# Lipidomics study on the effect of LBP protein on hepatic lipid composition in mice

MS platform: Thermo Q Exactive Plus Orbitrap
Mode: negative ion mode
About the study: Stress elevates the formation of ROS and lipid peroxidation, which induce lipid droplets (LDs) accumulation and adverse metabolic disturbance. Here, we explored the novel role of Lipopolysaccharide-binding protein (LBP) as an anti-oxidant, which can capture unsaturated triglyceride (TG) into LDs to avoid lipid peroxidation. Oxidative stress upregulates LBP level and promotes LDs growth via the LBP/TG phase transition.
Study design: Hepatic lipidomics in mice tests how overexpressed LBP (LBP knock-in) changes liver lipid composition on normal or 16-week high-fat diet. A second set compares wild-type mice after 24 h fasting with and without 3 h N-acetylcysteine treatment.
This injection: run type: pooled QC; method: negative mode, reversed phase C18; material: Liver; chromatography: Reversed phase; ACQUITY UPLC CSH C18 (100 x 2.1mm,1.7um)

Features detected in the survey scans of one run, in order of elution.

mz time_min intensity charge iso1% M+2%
536.169 4.33 2.0e5 - - -
399.256 4.33 1.9e5 - - -
428.317 4.33 1.2e5 - - -
694.554 4.33 9.7e4 - - -
986.724 4.33 9.0e4 - - -
443.223 4.33 8.9e4 - - -
449.310 4.33 8.8e4 - - -
721.580 4.33 8.4e4 - - -
417.224 4.33 7.7e4 - - -
379.179 4.35 7.2e5 1 22 -
787.456 4.35 4.6e5 1 52 -
440.321 4.35 3.9e5 1 27 24
363.876 4.35 3.4e5 - - -
466.187 4.35 2.3e5 - - -
494.325 4.35 1.4e5 - - -
464.314 4.35 1.3e5 - - -
449.161 4.35 1.2e5 - - -
458.861 4.35 1.2e5 - - -
832.534 4.35 1.1e5 - - -
467.301 4.35 1.1e5 - - -
588.899 4.35 1.1e5 - - -
433.332 4.35 1.1e5 - - -
288.936 4.35 9.7e4 - - -
545.272 4.35 8.2e4 - - -
854.519 4.35 7.8e4 - - -
390.870 4.37 6.3e5 1 27 -
242.943 4.37 4.3e5 - - -
472.347 4.37 3.5e5 1 30 -
563.505 4.37 2.6e5 1 28 -
309.174 4.37 2.1e5 - - -
812.509 4.37 2.0e5 1 39 -
826.488 4.37 1.9e5 - - -
301.218 4.37 1.8e5 - - -
660.429 4.37 1.5e5 1 65 -
349.236 4.37 1.3e5 - - -
599.126 4.37 1.2e5 - - -
862.508 4.37 1.1e5 - - -
598.856 4.37 9.9e4 - - -
323.259 4.37 9.3e4 - - -
568.268 4.37 9.0e4 - - -
